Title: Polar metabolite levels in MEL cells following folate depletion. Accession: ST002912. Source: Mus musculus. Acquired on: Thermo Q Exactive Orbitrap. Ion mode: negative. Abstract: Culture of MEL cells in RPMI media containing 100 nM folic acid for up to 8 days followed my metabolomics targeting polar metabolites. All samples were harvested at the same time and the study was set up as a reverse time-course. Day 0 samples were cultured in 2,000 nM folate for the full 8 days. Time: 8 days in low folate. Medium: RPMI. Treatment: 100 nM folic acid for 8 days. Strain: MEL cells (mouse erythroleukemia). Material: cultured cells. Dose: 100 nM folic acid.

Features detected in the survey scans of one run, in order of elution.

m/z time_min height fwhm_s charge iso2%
501.218 9.51 4.3e4 32 - -
506.054 9.66 5.4e4 11 1 -
506.089 9.69 3.0e4 18 - -
507.096 9.69 2.5e4 16 - -
505.096 9.79 2.7e5 18 - -
98.967 9.86 5.2e5 30 - -
325.185 9.86 3.1e5 134 - -
507.080 9.88 4.7e4 11 - -
349.043 9.90 3.4e5 36 - -
351.094 9.90 3.1e5 9 - -
331.048 9.90 2.9e5 16 - -
116.036 9.90 2.4e5 50 - -
202.004 9.94 4.8e5 9 - -
334.127 9.98 4.3e5 14 - -
200.025 9.98 3.4e5 18 - -
130.051 9.98 2.1e5 46 - -
75.009 10.01 4.1e5 57 - -
491.130 10.01 3.9e5 9 - -
278.003 10.01 3.8e5 20 - -
76.970 10.01 3.8e5 295 - -
301.066 10.01 3.5e5 9 - -
443.106 10.01 3.2e5 9 - -
83.014 10.01 2.1e5 18 - -
130.015 10.01 2.0e5 32 - -
98.025 10.01 1.8e5 43 - -
168.013 10.01 1.8e5 11 - -
142.051 10.01 1.3e5 34 - -
510.158 10.01 6.8e4 9 - -
133.028 10.05 4.3e5 9 - -
392.053 10.05 4.2e5 34 - -
171.007 10.05 3.1e5 11 - -
116.983 10.05 2.4e5 39 - -
169.987 10.05 2.4e5 9 - -
161.010 10.09 3.6e5 141 - -
187.988 10.09 2.5e5 11 - -
131.981 10.09 1.9e5 7 - -
132.071 10.09 1.8e5 9 - -
290.968 10.09 1.7e5 14 - -
72.993 10.09 1.6e5 23 - -
393.014 10.09 1.6e5 9 - -
158.083 10.09 9.7e4 143 - -
226.997 10.09 8.1e4 9 - -
110.025 10.13 3.8e5 145 - -
175.041 10.13 2.4e5 14 - -
241.218 10.13 1.3e5 39 - -
356.977 10.13 1.1e5 18 - -
138.020 10.13 9.5e4 60 - -
80.965 10.13 9.1e4 64 - -
341.110 10.13 8.1e4 9 - -
504.001 10.13 5.7e4 9 - -
300.050 10.17 3.5e5 16 - -
211.002 10.17 2.2e5 18 - -
447.992 10.17 2.0e5 11 - -
624.041 10.17 2.0e5 11 - -
429.060 10.17 1.8e5 11 - -
466.004 10.17 1.5e5 14 - -
448.006 10.17 1.1e5 14 - -
175.103 10.20 3.6e5 9 - -
71.014 10.20 2.6e5 11 - -
125.047 10.20 2.0e5 14 - -
116.072 10.20 1.8e5 376 - -
323.030 10.24 3.8e5 14 - -
144.976 10.24 2.1e5 343 - -
305.052 10.24 1.8e5 41 - -
471.027 10.24 1.5e5 32 - -
283.265 10.24 1.3e5 187 - -
298.071 10.24 1.0e5 9 - -
202.004 10.24 1.0e5 9 - -
144.031 10.24 7.8e4 11 - -
194.991 10.24 5.7e4 14 - -
243.099 10.28 2.7e5 14 - -
164.057 10.28 2.2e5 21 - -
234.026 10.28 1.5e5 11 - -
409.010 10.28 1.4e5 21 - -
322.046 10.28 1.3e5 16 - -
162.041 10.28 1.0e5 11 - -
127.898 10.28 9.4e4 44 - -
789.147 10.28 7.4e4 9 - -
95.980 10.32 4.3e5 201 - -
133.015 10.32 4.1e5 14 - -
96.978 10.32 3.3e5 46 - -
127.999 10.32 2.6e5 53 - -
306.068 10.32 2.2e5 11 - -
203.068 10.32 1.9e5 14 - -
120.030 10.32 1.9e5 14 - -
73.030 10.32 1.8e5 25 - -
804.095 10.32 1.7e5 14 - -
111.020 10.32 1.5e5 21 - -
103.999 10.32 1.4e5 132 - -
171.067 10.32 9.1e4 21 - -
132.868 10.32 8.8e4 30 - -
156.067 10.32 7.6e4 9 - -
408.061 10.32 5.5e4 34 - -
501.218 10.32 4.6e4 23 - -
379.030 10.36 3.5e5 11 - -
338.990 10.36 2.4e5 9 - -
125.900 10.36 1.7e5 18 - -
121.041 10.36 1.5e5 53 - -
377.015 10.36 1.5e5 11 - -
246.969 10.36 1.3e5 11 - -
377.044 10.36 1.1e5 18 - -
212.003 10.36 9.8e4 7 - -
423.002 10.36 8.8e4 9 - -
866.131 10.36 8.4e4 14 - -
290.089 10.36 8.4e4 11 - -
710.054 10.36 7.3e4 14 - -
390.050 10.36 5.3e4 9 - -
74.994 10.36 4.5e4 23 - -
171.042 10.39 2.2e5 11 - -
382.552 10.39 1.8e5 16 - -
253.218 10.39 9.2e4 92 - -
175.039 10.39 8.0e4 9 - -
129.092 10.39 6.5e4 32 - -
406.045 10.39 6.4e4 9 - -
109.041 10.39 5.6e4 11 - -
260.090 10.43 3.0e5 11 - -
363.099 10.43 2.9e5 16 - -
166.055 10.43 2.7e5 30 - -
432.560 10.43 1.4e5 14 - -
399.048 10.43 1.1e5 9 - -
280.021 10.43 1.1e5 9 - -
242.079 10.43 9.8e4 9 - -
174.014 10.43 6.0e4 14 - -
107.934 10.43 5.8e4 16 - -
143.072 10.43 5.8e4 32 - -
113.036 10.43 5.5e4 37 - -
308.100 10.43 4.7e4 9 - -
154.015 10.43 3.9e4 9 - -
239.141 10.43 3.7e4 11 - -
191.011 10.47 1.9e5 9 - -
489.995 10.47 1.8e5 14 - -
256.237 10.47 1.3e5 239 - -
208.047 10.47 1.2e5 23 - -
367.029 10.47 1.2e5 16 - -
174.964 10.47 9.8e4 16 - -
169.099 10.47 8.7e4 30 - -
113.000 10.47 6.9e4 81 - -
255.478 10.47 4.6e4 14 - -
143.036 10.47 3.5e4 9 - -
229.084 10.51 3.1e5 14 1 -
295.071 10.51 1.2e5 16 - -
233.078 10.51 9.7e4 21 - -
511.964 10.51 9.6e4 15 - -
160.950 10.51 8.9e4 7 - -
487.022 10.51 7.5e4 16 - -
191.108 10.51 7.4e4 21 - -
171.103 10.51 7.2e4 41 - -
293.998 10.51 6.9e4 18 - -
166.044 10.51 6.7e4 37 - -
219.035 10.51 6.4e4 16 - -
405.045 10.51 6.4e4 12 - -
408.034 10.51 5.8e4 9 - -
190.950 10.51 5.7e4 23 - -
118.051 10.51 5.2e4 28 - -
410.028 10.51 4.6e4 9 - -
146.982 10.51 3.3e4 9 - -
239.017 10.55 5.3e5 14 - -
191.029 10.55 2.0e5 12 - -
213.002 10.55 1.8e5 16 - -
321.047 10.55 1.5e5 16 - -
173.017 10.55 1.3e5 14 - -
147.036 10.55 1.2e5 12 - -
293.014 10.55 6.6e4 14 - -
327.035 10.55 6.5e4 23 - -
498.105 10.55 6.1e4 16 - -
224.057 10.55 5.5e4 12 - -
137.025 10.55 5.2e4 16 - -
250.987 10.55 4.9e4 18 - -
247.031 10.59 4.2e5 16 - -
142.999 10.59 2.8e5 25 - -
130.999 10.59 2.4e5 23 - -
390.983 10.59 1.5e5 28 - -
405.030 10.59 1.4e5 16 - -
423.041 10.59 1.3e5 16 - -
217.017 10.59 1.2e5 30 - -
286.058 10.59 1.1e5 14 - -
343.030 10.59 9.5e4 16 - -
246.978 10.59 8.7e4 16 - -
361.040 10.59 8.2e4 12 - -
172.971 10.59 7.0e4 32 - -
441.051 10.59 6.8e4 12 - -
192.973 10.59 6.1e4 14 - -
190.932 10.59 6.1e4 28 - -
125.036 10.59 5.5e4 25 - -
419.069 10.62 4.7e5 18 1 -
163.025 10.62 3.5e5 21 - -
294.994 10.62 3.5e5 30 - -
83.014 10.62 3.3e5 32 - -
140.012 10.62 3.0e5 14 - -
71.014 10.62 3.0e5 32 - -
166.055 10.62 2.7e5 397 - -
337.043 10.62 1.8e5 18 - -
125.901 10.62 1.7e5 23 - -
102.028 10.62 1.3e5 18 - -
94.993 10.62 1.3e5 32 - -
421.041 10.62 1.2e5 14 - -
184.048 10.62 9.2e4 16 - -
353.038 10.62 8.8e4 16 - -
124.041 10.62 8.6e4 34 - -
294.180 10.62 8.2e4 37 - -
